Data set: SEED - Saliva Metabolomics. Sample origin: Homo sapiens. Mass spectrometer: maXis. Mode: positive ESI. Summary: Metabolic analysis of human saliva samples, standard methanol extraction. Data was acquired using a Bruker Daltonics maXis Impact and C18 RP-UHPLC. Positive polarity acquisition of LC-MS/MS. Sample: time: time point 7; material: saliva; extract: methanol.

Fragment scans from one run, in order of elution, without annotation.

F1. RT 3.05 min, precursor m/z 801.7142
50-100% | 127.094,155.090,226.131,656.051,656.385,656.718
20-50% | 70.070,126.062,183.159,195.123,252.148,349.205,354.196,451.290,514.278,514.779,548.346,674.359

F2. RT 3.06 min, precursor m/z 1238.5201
50-100% | 1140.537,1141.540
20-50% | 444.233,559.264,582.282,697.313,796.388,797.391,1123.512,1142.538
5-20% | 359.138,453.233,542.216,680.288,698.313,993.474,1124.511,1238.523

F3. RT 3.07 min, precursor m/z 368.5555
50-100% | 120.085,129.106
20-50% | 86.099
5-20% | 84.083,103.057,121.088,158.097,175.123,186.130,199.113,215.121,227.110,232.147,361.193
0-5% | 115.089,173.098,233.171,301.161

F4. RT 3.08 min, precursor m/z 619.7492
50-100% | 86.099,226.125,438.246,540.022
20-50% | 84.048,148.064,155.086,169.102,181.066,228.142,244.100,294.152,323.181,341.191,345.151,409.184,412.194,478.000

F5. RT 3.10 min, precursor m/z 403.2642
50-100% | 173.133
20-50% | 86.099
5-20% | 174.136,201.128,203.144
0-5% | 128.110,199.185

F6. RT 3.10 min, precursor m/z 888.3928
50-100% | 202.087,365.154
20-50% | 411.160,478.240,888.392
5-20% | 136.079,248.094,249.166,277.161,279.104,337.159,366.157,450.245,479.243,524.247,641.307,756.336,886.424

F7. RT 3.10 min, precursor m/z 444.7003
50-100% | 136.079,202.087
5-20% | 88.041,115.053,133.064,137.081,157.065,167.049,174.092,185.060,203.090,213.056,231.066,233.098,248.092,249.164,320.132,365.153

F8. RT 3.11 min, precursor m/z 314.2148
50-100% | 86.099,173.133
5-20% | 87.060,110.073,128.110,174.136
0-5% | 70.068,112.090,129.108,136.078,152.085,173.109,201.128

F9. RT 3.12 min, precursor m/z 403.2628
50-100% | 173.132
20-50% | 86.099
5-20% | 128.110,174.135,201.127,203.143
0-5% | 199.184

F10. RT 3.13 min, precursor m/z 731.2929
50-100% | 548.241,661.327
20-50% | 175.123,199.075,299.104,304.167,400.153,428.150,433.213,549.244,556.211,662.327,682.302,682.805,731.292
5-20% | 286.109,314.105,382.143

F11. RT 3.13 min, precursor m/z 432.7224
50-100% | 130.053,185.168,266.119
20-50% | 70.067,84.047,86.098,147.079,183.080,183.153,213.164,241.087,258.113,267.121,335.178
5-20% | 101.074,110.074,169.064,363.172

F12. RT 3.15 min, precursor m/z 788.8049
50-100% | 548.239,661.324
20-50% | 173.058,175.122,230.081,304.166,433.211,543.175,549.240,662.326,739.815,740.315,788.803
5-20% | 155.084,213.126,226.123,345.109,671.237

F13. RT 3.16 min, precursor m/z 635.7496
50-100% | 537.771,538.273
20-50% | 175.122,435.278,494.255,563.375,586.760,587.262
5-20% | 129.105,254.081,268.097,288.207,445.746,494.756,528.767,529.262,538.774,587.763

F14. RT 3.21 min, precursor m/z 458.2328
50-100% | 136.077
20-50% | 249.162
5-20% | 86.097,137.080,165.057,182.084
0-5% | 119.051,129.104,250.165,295.169

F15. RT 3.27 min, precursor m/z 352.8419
50-100% | 110.073
20-50% | 120.082,225.101
5-20% | 70.066,93.045,111.074,112.087,152.083,166.062,167.094,179.095,180.081,197.106,207.090,208.075,277.146,310.157
0-5% | 157.110

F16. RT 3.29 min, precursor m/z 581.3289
50-100% | 279.136
20-50% | 261.166,309.693,327.217
5-20% | 70.066,195.115,197.105,213.140,214.132,247.168,280.139,295.695,299.222,310.194,358.221,424.270,529.317,544.283

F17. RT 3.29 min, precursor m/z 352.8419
50-100% | 110.072
20-50% | 120.083,225.101
5-20% | 70.067,111.076,112.088,152.083,179.094,195.089,197.104,277.146,310.159,315.159
0-5% | 83.061,140.084,164.095,208.072,226.106

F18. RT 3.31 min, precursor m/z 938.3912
50-100% | 185.167,213.161,548.235,938.391
20-50% | 304.164,433.207,661.320,808.389,889.402
5-20% | 86.098,175.120,549.236,783.326,783.827,809.392,832.313,832.815,889.904

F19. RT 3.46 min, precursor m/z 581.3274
50-100% | 279.136
20-50% | 261.164,309.692,327.216
5-20% | 70.066,110.072,195.114,197.106,214.132,247.168,280.138,295.694,299.220,310.191,328.217,358.217,406.746,424.270

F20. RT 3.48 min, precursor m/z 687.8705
50-100% | 687.870
5-20% | 229.156,268.141,383.232,480.284,618.311,631.330
0-5% | 70.066,155.083,252.136,286.177,309.662,325.163,434.235,481.289,496.761,497.261,631.832

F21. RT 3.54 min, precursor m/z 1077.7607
50-100% | 244.131,582.253,740.388,932.987,933.492
20-50% | 86.098,226.119,339.169,354.179,380.230,453.212,622.330,622.668,623.352,697.279,740.052,740.725,933.993

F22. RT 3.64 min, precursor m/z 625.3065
50-100% | 622.031
20-50% | 623.034
5-20% | 136.077,279.135,477.993,540.007,558.020
0-5% | 110.072,155.082,455.992

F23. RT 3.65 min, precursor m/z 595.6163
50-100% | 286.177
20-50% | 183.150,187.145,211.145,215.140
5-20% | 136.076,189.124,287.181,385.245,530.297,530.631,530.965
0-5% | 70.066,110.072,120.081,314.209,481.275,524.620

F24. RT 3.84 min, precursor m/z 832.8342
50-100% | 229.156
5-20% | 230.159,355.163,455.180,583.311
0-5% | 136.076,227.104,340.149,541.228,699.249

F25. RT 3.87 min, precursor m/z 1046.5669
50-100% | 535.288,729.394,1046.568
20-50% | 438.236,632.341,730.397
5-20% | 415.235,512.288,536.293,609.340,633.344,731.401,876.460,877.464,931.505
0-5% | 341.184,439.237,614.330

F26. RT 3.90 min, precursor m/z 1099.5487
50-100% | 244.130
5-20% | 147.077,226.120,245.133,355.163,389.184,632.306,856.436,856.942,857.426
0-5% | 136.077,204.088,227.104,278.152,354.178,614.290,615.284,758.380

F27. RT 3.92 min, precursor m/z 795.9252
50-100% | 229.155,263.140,585.304
20-50% | 323.172
5-20% | 70.066,212.140,226.120,230.158,245.078,264.143,295.177,324.175,360.106,455.178,474.247,586.307,699.246,795.921

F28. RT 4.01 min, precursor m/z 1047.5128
50-100% | 244.130
20-50% | 643.365
5-20% | 147.077,201.123,211.145,221.077,226.118,227.103,310.214,334.162,355.162,389.181,423.295,455.176,614.295,632.308,644.369,699.247

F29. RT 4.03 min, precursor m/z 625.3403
50-100% | 622.028
20-50% | 623.032
5-20% | 120.082,386.727,477.990,540.006,558.017
0-5% | 226.118,233.129,338.201,393.970,438.235,475.994

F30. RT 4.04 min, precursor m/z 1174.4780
50-100% | 548.230
20-50% | 211.145,304.162,310.212,433.205,455.178,661.314,699.249,729.395,808.382,832.309,832.809,888.847,889.353,1043.452,1043.955,1044.454,1172.635

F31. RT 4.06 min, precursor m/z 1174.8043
50-100% | 548.230
20-50% | 211.144,304.161,310.213,433.205,455.177,661.314,699.246,729.392,798.313,808.384,832.309,888.851,1043.450,1043.955,1044.456,1172.633,1173.135

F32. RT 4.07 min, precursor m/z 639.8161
50-100% | 263.139,333.062
20-50% | 323.172,533.308
5-20% | 70.066,136.076,166.086,212.140,226.118,233.129,252.134,264.142,334.066,436.255,462.271,505.313,534.312,585.302

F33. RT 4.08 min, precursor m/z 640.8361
50-100% | 263.139,333.063
5-20% | 70.066,136.076,166.087,212.140,226.119,233.130,264.143,323.170,334.065,434.276,436.255,462.273,505.315,533.308,534.312,585.301

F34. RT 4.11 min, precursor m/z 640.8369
50-100% | 263.139
5-20% | 70.066,136.075,195.112,212.138,226.120,233.129,252.134,264.143,323.171,337.227,434.275,436.257,462.272,505.312,533.308,534.313,585.304

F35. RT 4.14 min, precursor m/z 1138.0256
50-100% | 244.129
5-20% | 147.076,226.117,227.103,233.128,245.133,355.161,389.182
0-5% | 130.050,354.179,372.187,390.182,614.289,632.305,857.412,858.415

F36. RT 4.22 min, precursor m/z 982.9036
50-100% | 136.075,248.087,411.149
20-50% | 133.061,231.061,249.122,279.098,376.186,473.238,570.290,580.238,597.310,667.342,861.442,862.449
5-20% | 230.078,277.119,668.339

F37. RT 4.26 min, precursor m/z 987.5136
50-100% | 136.076,248.088,376.185,473.238,570.291,614.826,615.327,667.344,861.446
20-50% | 133.060,226.120,389.183,394.207,411.150,474.241,596.807,597.309,862.450

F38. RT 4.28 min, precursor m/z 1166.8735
50-100% | 136.075,226.119,267.134,355.162,389.180,614.293,632.341,1082.489
20-50% | 265.119,374.209,438.236,517.239,645.297,728.360,886.367,1074.486,1075.493,1083.489

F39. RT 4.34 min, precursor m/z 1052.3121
50-100% | 279.133
5-20% | 195.113,280.137,302.150,323.171,474.245,544.276,662.361,702.352,727.713,940.513,941.011,941.512,1006.543,1007.545,1015.534,1016.035,1016.536

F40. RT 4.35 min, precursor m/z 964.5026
50-100% | 376.186,473.238,570.291,667.343,861.447
20-50% | 195.113,279.134,302.149,323.172,377.189,474.243,862.451
5-20% | 70.066,126.055,331.177,571.294,668.347,702.360

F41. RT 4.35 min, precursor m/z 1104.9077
50-100% | 376.186,473.238,570.291,667.344,861.447
20-50% | 279.134,377.188,474.242,571.296,668.345,714.378,818.090,862.451
5-20% | 817.757,818.429,850.446,875.462,1104.908

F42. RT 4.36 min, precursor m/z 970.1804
50-100% | 376.186,473.238,570.290,861.450
20-50% | 279.134,323.171,377.189,474.240,503.775,667.341,668.346,862.448
5-20% | 70.066,195.113,302.148,571.293,702.358,764.397

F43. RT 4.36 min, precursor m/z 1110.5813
50-100% | 376.186,473.239,570.291,861.446
20-50% | 279.134,377.189,474.241,571.293,667.343,862.450
5-20% | 668.345,714.381,714.880,817.760,818.093,850.443,850.781,1104.903

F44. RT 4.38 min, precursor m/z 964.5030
50-100% | 376.186,473.237,667.344
20-50% | 126.054,195.114,279.133,302.150,323.171,377.190,400.212,430.245,458.241,474.243,570.291,571.296,668.346,861.447,862.453

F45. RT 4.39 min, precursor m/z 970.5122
50-100% | 376.188,473.238,570.288
20-50% | 195.112,279.134,302.150,323.169,377.188,474.246,501.181,571.292,572.219,643.253,667.342,702.359,729.392,861.449,862.453

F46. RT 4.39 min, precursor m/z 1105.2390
50-100% | 376.186,473.239,667.341,861.449
20-50% | 129.102,217.136,279.134,474.240,570.291,862.446
5-20% | 377.189,571.293,668.345,714.374,818.094,818.433,850.113,850.447

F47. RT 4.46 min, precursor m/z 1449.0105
50-100% | 729.390
20-50% | 438.233,535.286,632.339,730.393
5-20% | 420.223,439.237,536.289,614.327,615.330,633.341,731.396,876.460,1258.997,1259.331,1259.665
0-5% | 341.181,877.460

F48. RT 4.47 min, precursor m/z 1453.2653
50-100% | 729.390
20-50% | 438.234,535.286,632.338,730.393
5-20% | 341.183,420.223,439.236,536.289,614.327,615.330,633.341,731.395,876.458,877.461,1258.996,1259.329,1259.664

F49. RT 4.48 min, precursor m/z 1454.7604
50-100% | 729.390
20-50% | 438.233,535.286,632.339,730.393,1454.759
5-20% | 439.236,536.288,614.326,615.331,633.340,731.395,876.458,877.461,1258.998,1259.329,1259.667,1449.262

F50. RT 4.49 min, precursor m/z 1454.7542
50-100% | 729.390
20-50% | 438.233,535.286,632.337,730.393,1454.758
5-20% | 439.236,536.288,614.328,633.342,731.395,876.458,877.460,1258.994,1259.330,1259.666
0-5% | 615.329,1449.012

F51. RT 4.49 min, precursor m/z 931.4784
50-100% | 155.081,173.092,230.112,684.333,696.368
20-50% | 195.112,217.136,292.165,302.149,323.173,456.223,504.280,587.279,702.354,781.383,878.439,879.432,900.456

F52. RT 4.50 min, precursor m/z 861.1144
50-100% | 279.133,376.186,473.238,570.291,667.341,696.369
20-50% | 120.081,136.075,155.081,195.113,217.133,302.149,323.171,474.242,533.307,668.354,697.373,702.360

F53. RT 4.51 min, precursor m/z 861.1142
50-100% | 279.134,376.185,473.237,570.291,667.342,696.369
20-50% | 70.066,120.081,155.081,195.112,217.134,302.150,323.171,331.176,400.206,474.241,668.358,697.374

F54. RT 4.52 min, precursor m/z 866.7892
50-100% | 279.134,302.149,376.185,473.241,570.291,667.342,696.370,861.447
20-50% | 120.081,136.076,323.170,400.209,474.243,575.299,668.346,697.376,714.877,862.451

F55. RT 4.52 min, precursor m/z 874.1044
50-100% | 136.076,155.082,233.129,261.123,279.132,376.186,473.237,696.367,861.448
20-50% | 120.081,195.113,302.151,323.169,570.292,667.345,697.373,819.073,862.447

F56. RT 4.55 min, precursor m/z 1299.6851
50-100% | 667.343,861.446
20-50% | 263.139,473.238,570.293,668.343,696.370,862.449
5-20% | 240.171,268.167,297.193,376.186,472.218,530.293,557.310,587.316,863.452,1226.639

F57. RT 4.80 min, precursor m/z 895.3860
50-100% | 120.081,136.075
5-20% | 86.097,110.071,119.049,129.102,130.064,137.079,159.091,201.123,212.103,279.097,596.814,718.336,733.368,774.875,789.914,790.417

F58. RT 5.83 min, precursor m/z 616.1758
50-100% | 616.174
20-50% | 557.163
5-20% | 558.164,614.178
0-5% | 135.002,498.148,499.161,540.007,543.147,555.170,556.168,559.162

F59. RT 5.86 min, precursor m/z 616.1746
50-100% | 616.174
20-50% | 557.163
5-20% | 558.165,614.177
0-5% | 498.149,499.153,543.154,555.162,556.159,559.171

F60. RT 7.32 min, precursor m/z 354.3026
50-100% | 184.073,264.268
5-20% | 86.097,125.000,265.274
0-5% | 93.071,96.082,98.986,195.103

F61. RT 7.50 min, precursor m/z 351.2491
50-100% | 184.073
20-50% | 125.000,264.269
5-20% | 86.098,93.070,148.087,166.065,185.080,265.268
0-5% | 95.086,230.137

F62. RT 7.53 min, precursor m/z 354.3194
50-100% | 184.073,264.268
20-50% | 125.000,265.275
5-20% | 86.099,185.076
0-5% | 79.055,96.083,98.985,113.079,166.062

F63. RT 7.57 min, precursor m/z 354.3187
50-100% | 184.073,264.268
5-20% | 86.098,125.000,230.140,265.270
0-5% | 95.089,185.078

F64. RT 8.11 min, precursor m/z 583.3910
50-100% | 583.391
5-20% | 368.350,389.247,390.257,447.292,563.372
0-5% | 123.116,233.168,369.346

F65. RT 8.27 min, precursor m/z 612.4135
50-100% | 612.411
5-20% | 447.293
0-5% | 117.091,175.133,233.172,282.280,313.201,331.205,389.245,505.335,563.377,564.384

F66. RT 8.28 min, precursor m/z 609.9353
50-100% | 447.291,505.335,563.378
20-50% | 117.093,157.120,176.137,184.071,200.951,310.322,331.207,389.245,564.369

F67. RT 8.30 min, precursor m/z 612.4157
50-100% | 612.411
5-20% | 117.090,331.206,389.251,447.288,505.332
0-5% | 99.091,311.300,313.198,371.236,390.249,545.364,563.384

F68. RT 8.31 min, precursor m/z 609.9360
50-100% | 184.072,233.182,389.247,447.292
20-50% | 117.095,175.130,331.213,390.258,563.378

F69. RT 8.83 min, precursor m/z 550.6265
50-100% | 550.628
0-5% | 298.347

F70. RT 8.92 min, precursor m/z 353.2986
50-100% | 184.074
5-20% | 75.026,86.097,125.000
0-5% | 79.021,98.982,266.288

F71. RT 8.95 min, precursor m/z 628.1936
50-100% | 223.064,355.070
20-50% | 225.043,285.010,299.062,356.071,357.068,359.028
5-20% | 73.047,149.045,224.065,266.999,281.051,286.010,300.063,341.018,360.028,371.102

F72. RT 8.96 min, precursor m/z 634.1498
50-100% | 634.149
20-50% | 356.071,357.067
5-20% | 223.063,224.065,225.057,226.044,283.048,286.010,287.007,300.064,301.057,302.066,355.070,358.070,359.066,374.099,632.645

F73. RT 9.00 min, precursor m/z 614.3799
50-100% | 138.055,264.269
20-50% | 265.270
5-20% | 115.087,126.056,139.059,144.066,168.066,186.075,204.086,252.269,282.279,502.499,520.507,611.531
0-5% | 283.280,352.288,521.510

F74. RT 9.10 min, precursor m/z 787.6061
50-100% | 184.074
20-50% | 605.550
5-20% | 185.076,603.534,604.537,606.554,606.618
0-5% | 146.982,601.513
